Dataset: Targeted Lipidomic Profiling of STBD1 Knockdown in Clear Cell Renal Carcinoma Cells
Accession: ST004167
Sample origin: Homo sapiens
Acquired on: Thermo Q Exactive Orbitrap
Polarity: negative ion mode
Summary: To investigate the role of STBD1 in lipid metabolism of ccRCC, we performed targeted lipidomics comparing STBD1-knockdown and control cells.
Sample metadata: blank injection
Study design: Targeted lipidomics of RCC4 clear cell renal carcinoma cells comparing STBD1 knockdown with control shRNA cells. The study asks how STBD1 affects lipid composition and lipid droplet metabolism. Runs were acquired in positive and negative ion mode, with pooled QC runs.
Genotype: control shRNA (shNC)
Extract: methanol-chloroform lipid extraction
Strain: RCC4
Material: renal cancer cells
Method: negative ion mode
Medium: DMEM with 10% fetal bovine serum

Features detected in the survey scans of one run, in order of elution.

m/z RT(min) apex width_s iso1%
260.916 1.88 1.5e4 14 -
281.249 1.88 1.5e4 18 -
793.325 1.88 1.5e4 10 -
312.206 1.88 1.5e4 14 -
384.161 1.88 1.3e4 18 -
903.299 1.88 1.3e4 11 -
228.960 1.88 1.2e4 19 -
227.894 1.88 1.2e4 18 -
327.254 1.88 1.1e4 23 -
506.289 1.90 1.0e5 11 23
755.355 1.90 6.5e4 11 36
721.321 1.90 5.9e4 11 -
703.349 1.90 5.2e4 11 29
689.300 1.90 4.7e4 11 -
1013.731 1.90 4.6e4 6 -
640.372 1.90 4.6e4 10 -
288.293 1.90 3.7e4 11 -
238.892 1.90 2.5e4 29 -
687.774 1.90 2.5e4 6 -
390.269 1.90 2.5e4 10 -
255.822 1.90 2.4e4 90 -
922.275 1.90 1.9e4 13 88
283.228 1.90 1.8e4 13 -
219.087 1.90 1.7e4 24 -
708.359 1.90 1.6e4 13 -
275.880 1.90 1.6e4 34 -
281.212 1.90 1.2e4 31 -
205.050 1.90 1.1e4 24 -
585.264 1.93 4.1e4 15 -
667.305 1.93 3.3e4 11 -
1768.778 1.93 2.6e4 8 -
222.726 1.93 2.5e4 8 -
280.152 1.93 2.3e4 11 -
267.848 1.93 2.1e4 13 -
735.292 1.93 1.8e4 10 -
683.283 1.93 1.7e4 8 -
373.224 1.93 1.6e4 38 -
228.160 1.93 1.5e4 6 -
796.277 1.96 7.7e4 12 30
621.313 1.96 7.4e4 11 34
248.962 1.96 4.3e4 64 -
757.289 1.96 3.2e4 13 -
543.296 1.96 2.8e4 10 -
671.269 1.96 2.6e4 10 53
265.851 1.96 2.4e4 47 -
615.296 1.96 2.3e4 10 -
546.282 1.96 1.7e4 15 -
368.317 1.96 1.7e4 8 -
825.277 1.96 1.5e4 10 -
204.942 1.96 1.3e4 18 -
524.300 1.99 6.9e4 10 21
511.305 1.99 2.9e4 13 -
287.904 1.99 1.6e4 13 -
698.287 1.99 1.4e4 12 -
215.817 1.99 1.1e4 10 -
321.815 1.99 1.0e4 20 -
524.336 2.01 2.9e4 12 -
582.321 2.01 1.2e4 8 -
319.818 2.01 1.1e4 23 -
312.837 2.04 1.5e4 22 -
554.347 2.09 1.9e4 12 -
526.352 2.12 9.9e4 12 22
504.272 2.12 2.7e4 10 22
655.422 2.12 1.9e4 11 52
402.302 2.12 1.4e4 8 -
248.984 2.15 2.2e4 113 -
572.259 2.15 1.1e4 11 -
462.300 2.23 9.6e4 11 26
438.300 2.23 8.2e4 10 21
552.368 2.23 3.5e4 11 29
464.316 2.31 2.0e4 11 28
248.962 2.33 4.3e4 13 -
704.338 2.49 1.7e4 11 37
450.300 2.49 1.5e4 13 -
637.354 2.49 1.4e4 10 -
272.232 2.51 1.1e4 11 -
508.341 2.53 2.3e4 11 22
346.872 2.53 2.0e4 6 -
636.350 2.56 3.3e4 12 -
419.302 2.56 1.7e4 10 -
523.349 2.56 1.0e4 9 -
772.325 2.58 1.1e4 12 -
409.273 2.58 1.1e4 11 -
356.130 2.63 3.4e4 9 -
427.159 2.63 2.5e4 9 -
594.379 2.63 2.1e4 13 38
328.135 2.63 1.7e4 9 -
472.157 2.63 1.2e4 10 -
327.127 2.65 8.8e4 9 14
548.298 2.65 1.8e4 12 -
346.101 2.65 1.1e4 8 -
372.125 2.67 2.0e4 9 -
616.285 2.67 1.1e4 11 -
506.326 2.73 1.1e4 20 -
429.196 2.78 1.0e5 13 30
667.534 2.78 8.0e4 10 40
412.193 2.78 6.1e4 10 22
454.135 2.78 3.0e4 13 25
490.112 2.78 2.4e4 13 -
486.194 2.78 2.1e4 10 47
354.151 2.78 1.5e4 10 -
455.192 2.78 1.4e4 8 -
491.156 2.78 1.4e4 15 -
489.156 2.78 1.0e4 8 -
353.143 2.81 4.1e4 12 -
403.268 2.81 2.7e4 10 -
429.267 2.81 2.4e4 10 24
382.146 2.81 2.2e4 11 -
473.283 2.81 2.0e4 13 -
735.522 2.81 1.9e4 7 57
428.188 2.81 1.6e4 20 -
666.537 2.81 1.6e4 7 -
403.159 2.84 2.1e4 11 37
492.109 2.84 1.9e4 15 -
398.141 2.84 1.7e4 10 -
752.512 2.84 1.4e4 8 54
448.157 2.84 1.3e4 11 -
488.157 2.84 1.2e4 10 -
678.155 2.84 1.1e4 8 -
432.161 2.87 1.2e4 8 -
552.368 2.92 1.3e4 11 -
429.175 2.99 1.8e4 11 26
342.248 3.02 2.3e4 12 -
343.250 3.02 1.1e4 29 -
408.162 3.05 2.2e4 10 24
379.159 3.07 7.1e4 10 18
554.384 3.07 3.2e4 15 33
424.157 3.07 2.7e4 10 31
532.303 3.07 2.1e4 11 -
466.331 3.22 9.1e4 12 24
341.143 3.22 3.7e4 13 -
370.146 3.22 1.3e4 8 -
386.141 3.22 1.1e4 8 -
534.319 3.24 1.1e4 10 -
701.352 3.33 1.4e4 9 -
619.528 3.35 1.0e4 6 -
577.346 3.39 1.5e4 10 52
587.375 3.39 1.3e4 12 -
367.159 3.39 1.1e4 8 -
541.369 3.39 1.0e4 9 -
481.333 3.41 1.9e4 11 29
398.235 3.43 1.6e4 7 -
533.293 3.46 2.3e4 12 -
496.144 3.50 1.4e4 10 34
346.872 3.52 1.6e4 5 -
550.283 3.52 1.3e4 10 -
348.870 3.52 1.3e4 12 -
1465.970 3.52 1.3e4 75 -
216.781 3.64 1.1e4 57 -
403.265 3.69 2.2e4 10 34
485.349 3.69 1.0e4 9 -
299.260 3.70 3.0e4 25 -
551.381 3.77 1.7e4 10 -
441.204 3.79 2.9e4 11 27
437.305 3.81 2.0e4 11 30
447.334 3.81 1.9e4 14 -
708.827 3.84 1.5e4 9 -
439.889 3.87 5.6e4 14 -
600.854 3.87 2.9e4 22 -
375.878 3.87 2.6e4 13 -
456.862 3.87 1.8e4 16 -
495.847 3.87 1.8e4 13 -
257.140 3.87 1.7e4 21 -
380.873 3.87 1.6e4 21 -
285.909 3.87 1.5e4 13 -
289.886 3.87 1.5e4 19 -
232.915 3.87 1.5e4 34 -
524.850 3.87 1.5e4 30 -
438.874 3.87 1.4e4 23 -
241.108 3.87 1.4e4 34 -
411.881 3.87 1.2e4 31 -
258.916 3.87 1.1e4 30 -
367.907 3.87 1.1e4 19 -
211.061 3.87 1.1e4 36 -
634.824 3.87 1.0e4 47 -
396.891 3.89 8.8e4 19 -
473.283 3.89 7.7e4 13 35
394.891 3.89 7.4e4 19 -
371.154 3.89 6.6e4 11 -
236.105 3.89 5.2e4 13 -
649.390 3.89 5.2e4 13 49
371.901 3.89 5.0e4 11 -
328.904 3.89 4.8e4 19 -
304.914 3.89 4.6e4 13 -
265.148 3.89 4.3e4 27 -
508.877 3.89 4.2e4 22 -
221.154 3.89 4.0e4 13 -
644.852 3.89 3.3e4 32 -
365.888 3.89 3.3e4 22 -
507.876 3.89 3.2e4 21 -
225.897 3.89 3.0e4 11 -
526.850 3.89 2.8e4 19 -
530.867 3.89 2.4e4 24 -
288.937 3.89 2.1e4 12 -
398.162 3.89 2.0e4 11 -
231.871 3.89 1.9e4 21 -
339.233 3.89 1.9e4 19 -
427.859 3.89 1.8e4 13 -
466.875 3.89 1.8e4 14 -
452.873 3.89 1.8e4 24 -
382.167 3.89 1.7e4 11 -
316.897 3.89 1.7e4 24 -
390.874 3.89 1.7e4 21 -
330.899 3.89 1.6e4 18 -
312.206 3.89 1.6e4 18 -
275.880 3.89 1.6e4 17 -
395.909 3.89 1.6e4 16 -
361.164 3.89 1.5e4 26 -
454.850 3.89 1.5e4 33 -
534.862 3.89 1.5e4 14 -
460.857 3.89 1.4e4 14 -
478.083 3.89 1.4e4 6 -
521.914 3.89 1.4e4 11 -
435.116 3.89 1.4e4 6 -
421.227 3.89 1.3e4 8 -
522.837 3.89 1.3e4 24 -
447.909 3.89 1.3e4 10 -
531.885 3.89 1.2e4 28 -
579.841 3.89 1.2e4 19 -
656.811 3.89 1.1e4 22 -
255.233 3.92 8.1e4 13 19
354.151 3.92 4.9e4 11 -
390.128 3.92 4.9e4 13 -
440.890 3.92 4.8e4 11 -
398.214 3.92 4.4e4 8 -
576.864 3.92 4.3e4 16 -
231.931 3.92 4.1e4 24 -
464.879 3.92 4.1e4 21 -
436.877 3.92 4.0e4 14 -
239.903 3.92 4.0e4 26 -
594.838 3.92 3.4e4 11 -
458.863 3.92 3.4e4 10 -
443.866 3.92 3.2e4 11 -
431.113 3.92 2.8e4 8 -
430.114 3.92 2.7e4 10 -
326.904 3.92 2.6e4 10 -
598.855 3.92 2.5e4 27 -
367.265 3.92 2.3e4 22 -
427.115 3.92 2.2e4 10 -
384.862 3.92 2.2e4 14 -
432.114 3.92 2.2e4 10 -
212.911 3.92 2.2e4 14 -
424.911 3.92 2.0e4 11 -
501.862 3.92 1.9e4 19 -
476.086 3.92 1.8e4 10 -
498.139 3.92 1.7e4 10 -
574.850 3.92 1.7e4 24 -
442.167 3.92 1.7e4 8 -
322.887 3.92 1.7e4 13 66
338.198 3.92 1.6e4 26 -
510.154 3.92 1.6e4 6 -
240.929 3.92 1.6e4 11 -
536.884 3.92 1.6e4 16 -
326.221 3.92 1.5e4 19 -
434.143 3.92 1.5e4 8 -
604.873 3.92 1.5e4 13 -
381.280 3.92 1.5e4 27 -
513.819 3.92 1.4e4 14 -
583.885 3.92 1.4e4 13 -
474.835 3.92 1.4e4 11 -
318.875 3.92 1.4e4 27 -
260.916 3.92 1.3e4 14 -
780.827 3.92 1.3e4 44 -
704.813 3.92 1.3e4 9 -
379.922 3.92 1.3e4 18 -
566.836 3.92 1.3e4 53 -
643.851 3.92 1.2e4 25 -
658.812 3.92 1.2e4 43 -
445.832 3.92 1.1e4 24 -
664.821 3.92 1.1e4 14 -
544.822 3.92 1.1e4 18 -
271.156 3.92 1.0e4 19 -
343.249 3.92 1.0e4 24 -
353.164 3.95 9.3e4 11 19
433.113 3.95 3.9e4 10 -
398.887 3.95 3.3e4 22 -
712.839 3.95 2.3e4 29 -
372.902 3.95 2.3e4 16 -
376.904 3.95 2.3e4 16 -
662.826 3.95 2.1e4 22 -
563.834 3.95 2.1e4 11 -
384.885 3.95 2.1e4 10 -
668.842 3.95 1.9e4 28 -
468.897 3.95 1.8e4 26 -
248.910 3.95 1.7e4 21 -
372.138 3.95 1.6e4 10 -
356.922 3.95 1.6e4 17 -
714.844 3.95 1.6e4 16 -
227.894 3.95 1.4e4 24 -
402.885 3.95 1.4e4 13 -
359.872 3.95 1.3e4 10 -
575.864 3.95 1.3e4 30 -
204.940 3.95 1.2e4 21 -
446.331 3.95 1.2e4 10 -
392.124 3.95 1.1e4 13 -
692.854 3.95 1.1e4 26 -
526.877 3.95 1.1e4 39 -
385.940 3.95 1.1e4 32 -
528.845 3.95 1.1e4 22 -
344.136 3.95 1.1e4 16 -
213.015 3.95 1.1e4 21 -
462.879 3.97 3.0e4 31 -
283.171 3.97 1.8e4 21 -
372.155 3.97 1.5e4 11 -
592.839 3.97 1.5e4 22 -
393.894 3.97 1.4e4 20 -
297.208 3.97 1.2e4 90 -
320.887 3.97 1.2e4 22 -
463.897 3.97 1.2e4 29 -
596.834 3.97 1.2e4 28 -
456.846 3.97 1.2e4 25 -
309.171 3.97 1.1e4 14 -
298.888 3.97 1.0e4 31 -
514.133 4.00 4.4e4 11 52
248.987 4.00 3.0e4 211 -
248.984 4.00 3.0e4 6 -
258.901 4.00 2.8e4 14 -
201.859 4.00 2.7e4 14 -
346.872 4.00 2.6e4 11 -
560.885 4.00 1.6e4 27 -
348.870 4.00 1.3e4 19 -
325.863 4.00 1.2e4 140 -
397.169 4.05 1.2e4 10 -
520.859 4.05 1.1e4 26 -
410.177 4.08 1.1e5 11 29
379.180 4.08 1.8e4 7 -
416.143 4.08 1.4e4 10 -
675.405 4.08 1.4e4 11 -
458.229 4.11 1.7e4 11 -
484.164 4.11 1.4e4 11 -
437.285 4.11 1.3e4 8 -
628.873 4.11 1.3e4 24 -
402.145 4.11 1.2e4 8 -
401.150 4.11 1.1e4 8 -
723.596 4.14 5.9e4 10 43
440.224 4.14 4.8e4 13 30
431.299 4.14 2.6e4 10 -
281.249 4.14 1.9e4 13 -
791.584 4.14 1.6e4 7 -
483.223 4.14 1.5e4 11 -
514.224 4.14 1.4e4 10 -
455.319 4.14 1.3e4 10 -
722.600 4.14 1.2e4 8 -
482.167 4.16 2.4e4 11 -
457.299 4.16 2.2e4 10 -
706.187 4.16 1.7e4 8 -
581.370 4.16 1.4e4 21 -
519.187 4.16 1.3e4 10 -
760.356 4.16 1.1e4 11 -
457.227 4.19 5.7e4 13 -
733.338 4.19 3.6e4 11 67
697.361 4.19 1.7e4 11 70
518.143 4.19 1.2e4 11 -
502.204 4.19 1.1e4 6 -
743.367 4.22 4.3e4 13 43
438.267 4.45 1.1e4 9 -
370.279 4.49 6.1e4 14 29
492.347 4.56 2.4e4 17 34
776.815 4.70 1.1e4 56 -
209.082 4.75 1.0e4 88 -
369.174 4.78 1.6e4 10 -
667.437 4.84 1.1e4 9 -
543.431 4.87 1.4e4 9 -
839.487 4.87 1.0e4 16 -
553.459 4.91 1.8e4 10 -
1465.972 4.91 1.2e4 21 -
459.328 4.95 2.1e4 11 33
205.839 4.98 1.8e4 81 -
426.310 4.98 1.0e4 8 -
425.307 5.01 2.1e4 10 -
452.873 5.05 1.1e4 19 -
214.145 5.24 1.1e4 54 -
243.124 5.26 1.5e4 24 -
526.877 5.26 1.2e4 8 -
568.113 5.29 4.9e4 11 45
489.254 5.29 2.7e4 8 -
526.171 5.29 1.8e4 6 -
533.218 5.29 1.5e4 10 -
638.153 5.29 1.5e4 8 -
479.225 5.32 7.0e4 10 34
588.171 5.32 5.9e4 11 46
559.217 5.32 5.1e4 11 46
628.124 5.32 1.6e4 10 -
765.472 5.32 1.4e4 8 -
431.248 5.35 3.0e4 10 -
934.495 5.35 1.6e4 13 -
1327.758 5.35 1.1e4 8 -
650.441 5.37 1.0e4 6 -
459.327 5.40 2.9e4 8 33
306.938 5.40 1.1e4 46 -
583.378 5.42 3.1e4 8 29
593.407 5.42 2.5e4 6 -
505.333 5.42 1.5e4 13 -
210.949 5.48 1.3e4 19 -
435.895 5.48 1.1e4 26 -
677.421 5.53 3.8e4 8 -
933.490 5.53 2.5e4 16 -
393.894 5.53 2.4e4 14 -
283.171 5.53 2.0e4 32 -
312.886 5.53 1.4e4 19 -
